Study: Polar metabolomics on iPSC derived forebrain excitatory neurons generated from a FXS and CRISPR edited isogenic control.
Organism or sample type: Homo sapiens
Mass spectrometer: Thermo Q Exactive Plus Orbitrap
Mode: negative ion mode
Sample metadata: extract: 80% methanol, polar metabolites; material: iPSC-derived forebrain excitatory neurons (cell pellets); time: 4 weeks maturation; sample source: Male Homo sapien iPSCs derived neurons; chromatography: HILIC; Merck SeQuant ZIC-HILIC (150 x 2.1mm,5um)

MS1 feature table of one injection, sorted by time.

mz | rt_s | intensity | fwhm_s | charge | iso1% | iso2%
220.084 | 850 | 5.4e4 | 6 | - | - | -
117.045 | 850 | 5.4e4 | 6 | - | - | -
97.003 | 850 | 5.2e4 | 9 | - | - | -
123.030 | 850 | 5.1e4 | 12 | - | - | -
149.054 | 850 | 4.9e4 | 25 | - | - | -
119.035 | 850 | 4.7e4 | 6 | - | - | -
146.046 | 850 | 4.2e4 | 7 | - | - | -
174.041 | 850 | 3.9e4 | 6 | - | - | -
206.068 | 850 | 3.9e4 | 6 | - | - | -
178.073 | 850 | 3.8e4 | 7 | - | - | -
201.089 | 850 | 3.7e4 | 13 | - | - | -
158.054 | 850 | 3.6e4 | 13 | - | - | -
222.078 | 850 | 3.4e4 | 7 | - | - | -
168.041 | 850 | 3.4e4 | 7 | - | - | -
168.077 | 850 | 3.3e4 | 16 | - | - | -
128.932 | 852 | 2.5e5 | 71 | - | - | -
115.075 | 852 | 1.6e5 | 55 | - | - | -
155.045 | 852 | 4.6e4 | 20 | - | - | -
94.971 | 852 | 3.4e4 | 74 | - | - | -
94.037 | 852 | 3.3e4 | 10 | - | - | -
216.934 | 858 | 3.2e4 | 33 | - | - | -
198.936 | 859 | 3.5e4 | 39 | - | - | -
117.019 | 860 | 1.1e5 | 9 | - | - | -
146.046 | 860 | 4.7e4 | 7 | - | - | -
189.041 | 860 | 4.5e4 | 33 | - | - | -
119.035 | 860 | 4.4e4 | 12 | - | - | -
178.073 | 860 | 3.9e4 | 12 | - | - | -
185.118 | 860 | 3.7e4 | 6 | - | - | -
207.088 | 860 | 3.7e4 | 25 | - | - | -
197.082 | 860 | 3.5e4 | 20 | - | - | -
206.068 | 860 | 3.4e4 | 7 | - | - | -
174.041 | 860 | 3.4e4 | 6 | - | - | -
111.019 | 862 | 2.5e5 | 10 | - | - | -
196.935 | 862 | 3.1e4 | 25 | - | - | -
114.933 | 865 | 1.9e5 | 91 | - | - | -
117.019 | 865 | 8.3e4 | 7 | - | - | -
217.073 | 865 | 4.5e4 | 7 | - | - | -
182.056 | 865 | 4.1e4 | 23 | - | - | -
201.089 | 865 | 3.4e4 | 7 | - | - | -
200.173 | 868 | 3.9e4 | 183 | - | - | -
151.039 | 868 | 3.2e4 | 17 | - | - | -
172.070 | 869 | 3.6e4 | 9 | - | - | -
94.003 | 871 | 1.6e5 | 19 | - | - | -
74.992 | 871 | 1.2e5 | 135 | - | - | -
117.019 | 871 | 1.1e5 | 6 | - | - | -
97.003 | 871 | 4.7e4 | 20 | - | - | -
126.019 | 871 | 3.7e4 | 9 | - | - | -
92.013 | 871 | 3.6e4 | 6 | - | - | -
117.019 | 875 | 1.3e5 | 6 | - | - | -
118.003 | 875 | 6.4e4 | 19 | - | - | -
119.035 | 875 | 4.9e4 | 6 | - | - | -
215.057 | 875 | 3.7e4 | 6 | - | - | -
158.054 | 875 | 3.7e4 | 19 | - | - | -
186.067 | 875 | 3.4e4 | 6 | - | - | -
94.040 | 876 | 5.4e4 | 12 | - | - | -
84.019 | 876 | 4.9e4 | 12 | - | - | -
206.068 | 876 | 3.6e4 | 9 | - | - | -
117.020 | 879 | 1.3e5 | 7 | - | - | -
219.088 | 879 | 4.8e4 | 13 | - | - | -
106.048 | 879 | 3.3e4 | 6 | - | - | -
127.075 | 879 | 3.2e4 | 6 | - | - | -
103.039 | 881 | 3.8e4 | 189 | - | - | -
114.933 | 882 | 2.5e5 | 20 | - | - | -
185.118 | 882 | 3.8e4 | 22 | - | - | -
163.039 | 882 | 3.3e4 | 7 | - | - | -
167.107 | 882 | 3.2e4 | 7 | - | - | -
164.057 | 882 | 3.2e4 | 6 | - | - | -
123.030 | 884 | 5.2e4 | 13 | - | - | -
257.116 | 884 | 4.7e4 | 4 | - | - | -
126.030 | 884 | 4.5e4 | 38 | - | - | -
94.037 | 884 | 4.4e4 | 46 | - | - | -
256.084 | 884 | 3.8e4 | 5 | - | - | -
146.046 | 884 | 3.8e4 | 13 | - | - | -
259.095 | 884 | 3.4e4 | 13 | - | - | -
135.038 | 884 | 3.2e4 | 10 | - | - | -
199.133 | 888 | 3.4e4 | 41 | - | - | -
117.020 | 889 | 9.6e4 | 6 | - | - | -
115.050 | 889 | 4.3e4 | 131 | - | - | -
116.932 | 889 | 3.6e4 | 6 | - | - | -
196.935 | 889 | 3.4e4 | 23 | - | - | -
196.910 | 891 | 4.2e4 | 39 | - | - | -
122.966 | 891 | 3.7e4 | 81 | - | - | -
139.061 | 891 | 3.2e4 | 9 | - | - | -
94.003 | 892 | 1.3e5 | 12 | - | - | -
134.071 | 892 | 8.0e4 | 33 | - | - | -
118.003 | 892 | 7.8e4 | 9 | - | - | -
104.024 | 892 | 6.1e4 | 23 | - | - | -
119.035 | 892 | 4.4e4 | 10 | - | - | -
168.041 | 892 | 4.4e4 | 15 | - | - | -
182.056 | 892 | 3.2e4 | 16 | - | - | -
173.046 | 894 | 2.5e5 | 12 | - | - | -
214.073 | 894 | 1.7e5 | 12 | - | - | -
158.046 | 894 | 1.7e5 | 12 | - | - | -
117.020 | 894 | 1.6e5 | 7 | - | - | -
188.057 | 894 | 1.4e5 | 12 | - | - | -
183.067 | 894 | 1.3e5 | 9 | - | - | -
135.055 | 894 | 1.3e5 | 13 | - | - | -
225.089 | 894 | 1.3e5 | 6 | - | - | -
120.019 | 894 | 1.3e5 | 12 | - | - | -
156.056 | 894 | 1.1e5 | 25 | - | - | -
200.057 | 894 | 1.1e5 | 25 | - | - | -
142.040 | 894 | 9.5e4 | 25 | - | - | -
135.019 | 894 | 8.7e4 | 10 | - | - | -
199.073 | 894 | 8.6e4 | 12 | - | - | -
155.035 | 894 | 8.6e4 | 9 | - | - | -
229.084 | 894 | 8.3e4 | 6 | - | - | -
172.051 | 894 | 8.3e4 | 10 | - | - | -
230.104 | 894 | 8.2e4 | 10 | - | - | -
176.082 | 894 | 8.1e4 | 10 | - | - | -
170.046 | 894 | 7.9e4 | 9 | - | - | -
240.089 | 894 | 7.9e4 | 5 | - | - | -
190.061 | 894 | 7.9e4 | 10 | - | - | -
146.054 | 894 | 7.7e4 | 68 | - | - | -
143.035 | 894 | 7.5e4 | 23 | - | - | -
115.029 | 894 | 7.3e4 | 9 | - | - | -
211.073 | 894 | 7.2e4 | 26 | - | - | -
182.046 | 894 | 6.5e4 | 7 | - | - | -
117.045 | 894 | 6.5e4 | 10 | - | - | -
220.084 | 894 | 6.0e4 | 6 | - | - | -
219.088 | 894 | 6.0e4 | 9 | - | - | -
186.067 | 894 | 5.9e4 | 6 | - | - | -
189.041 | 894 | 5.7e4 | 12 | - | - | -
215.093 | 894 | 5.7e4 | 13 | - | - | -
267.100 | 894 | 5.4e4 | 13 | - | - | -
218.104 | 894 | 5.2e4 | 12 | - | - | -
188.093 | 894 | 5.1e4 | 12 | - | - | -
212.057 | 894 | 4.9e4 | 12 | - | - | -
251.105 | 894 | 4.9e4 | 5 | - | - | -
215.068 | 894 | 4.8e4 | 12 | - | - | -
158.054 | 894 | 4.8e4 | 6 | - | - | -
207.088 | 894 | 4.5e4 | 25 | - | - | -
229.073 | 894 | 4.5e4 | 6 | - | - | -
123.038 | 894 | 4.4e4 | 10 | - | - | -
227.068 | 894 | 4.4e4 | 9 | - | - | -
227.105 | 894 | 4.3e4 | 5 | - | - | -
201.089 | 894 | 4.2e4 | 25 | - | - | -
122.071 | 894 | 4.2e4 | 9 | - | - | -
135.038 | 894 | 4.2e4 | 9 | - | - | -
163.050 | 894 | 4.2e4 | 10 | - | - | -
197.057 | 894 | 4.1e4 | 9 | - | - | -
172.070 | 894 | 4.1e4 | 31 | - | - | -
235.074 | 894 | 4.1e4 | 4 | - | - | -
178.073 | 894 | 4.0e4 | 25 | - | - | -
197.083 | 894 | 4.0e4 | 17 | - | - | -
268.096 | 894 | 4.0e4 | 6 | - | - | -
222.078 | 894 | 4.0e4 | 6 | - | - | -
108.032 | 894 | 3.9e4 | 13 | - | - | -
192.077 | 894 | 3.9e4 | 12 | - | - | -
215.057 | 894 | 3.8e4 | 10 | - | - | -
174.041 | 894 | 3.8e4 | 25 | - | - | -
136.014 | 894 | 3.7e4 | 32 | - | - | -
249.089 | 894 | 3.7e4 | 6 | - | - | -
164.065 | 894 | 3.6e4 | 33 | - | - | -
259.095 | 894 | 3.6e4 | 9 | - | - | -
206.068 | 894 | 3.5e4 | 10 | - | - | -
160.070 | 894 | 3.5e4 | 7 | - | - | -
149.082 | 894 | 3.4e4 | 10 | - | - | -
95.060 | 894 | 3.4e4 | 46 | - | - | -
250.085 | 894 | 3.3e4 | 6 | - | - | -
187.081 | 894 | 3.3e4 | 6 | - | - | -
217.084 | 894 | 3.2e4 | 17 | - | - | -
238.085 | 894 | 3.2e4 | 6 | - | - | -
240.100 | 894 | 3.1e4 | 4 | - | - | -
211.097 | 894 | 3.1e4 | 12 | - | - | -
186.041 | 895 | 3.8e4 | 19 | - | - | -
116.923 | 895 | 3.7e4 | 15 | - | - | -
155.045 | 895 | 3.3e4 | 33 | - | - | -
92.013 | 895 | 3.1e4 | 9 | - | - | -
84.019 | 897 | 5.4e4 | 23 | - | - | -
141.066 | 897 | 4.5e4 | 13 | - | - | -
115.014 | 897 | 3.7e4 | 13 | - | - | -
104.034 | 897 | 3.6e4 | 42 | - | - | -
164.057 | 897 | 3.4e4 | 9 | - | - | -
123.066 | 897 | 3.2e4 | 6 | - | - | -
198.936 | 900 | 3.3e4 | 33 | - | - | -
75.007 | 904 | 1.7e5 | 93 | - | - | -
143.035 | 904 | 5.2e4 | 6 | - | - | -
185.118 | 904 | 3.7e4 | 19 | - | - | -
122.071 | 904 | 3.3e4 | 7 | - | - | -
280.874 | 904 | 3.2e4 | 62 | - | - | -
135.894 | 905 | 3.2e4 | 41 | - | - | -
122.966 | 908 | 3.7e4 | 19 | - | - | -
129.091 | 910 | 1.6e5 | 71 | - | - | -
239.105 | 911 | 6.3e4 | 4 | - | - | -
271.095 | 911 | 3.8e4 | 6 | - | - | -
282.111 | 911 | 3.7e4 | 7 | - | - | -
199.133 | 911 | 3.7e4 | 30 | - | - | -
72.008 | 911 | 3.6e4 | 39 | - | - | -
270.111 | 911 | 3.3e4 | 4 | - | - | -
74.992 | 914 | 1.2e5 | 49 | - | - | -
125.034 | 919 | 2.6e5 | 19 | - | - | -
165.077 | 919 | 1.0e5 | 16 | - | - | -
104.024 | 919 | 7.4e4 | 16 | - | - | -
84.019 | 919 | 6.8e4 | 16 | - | - | -
97.003 | 919 | 6.3e4 | 16 | - | - | -
220.084 | 919 | 5.9e4 | 3 | - | - | -
122.071 | 919 | 4.9e4 | 6 | - | - | -
164.065 | 919 | 4.5e4 | 17 | - | - | -
155.045 | 919 | 4.3e4 | 17 | - | - | -
227.068 | 919 | 4.3e4 | 4 | - | - | -
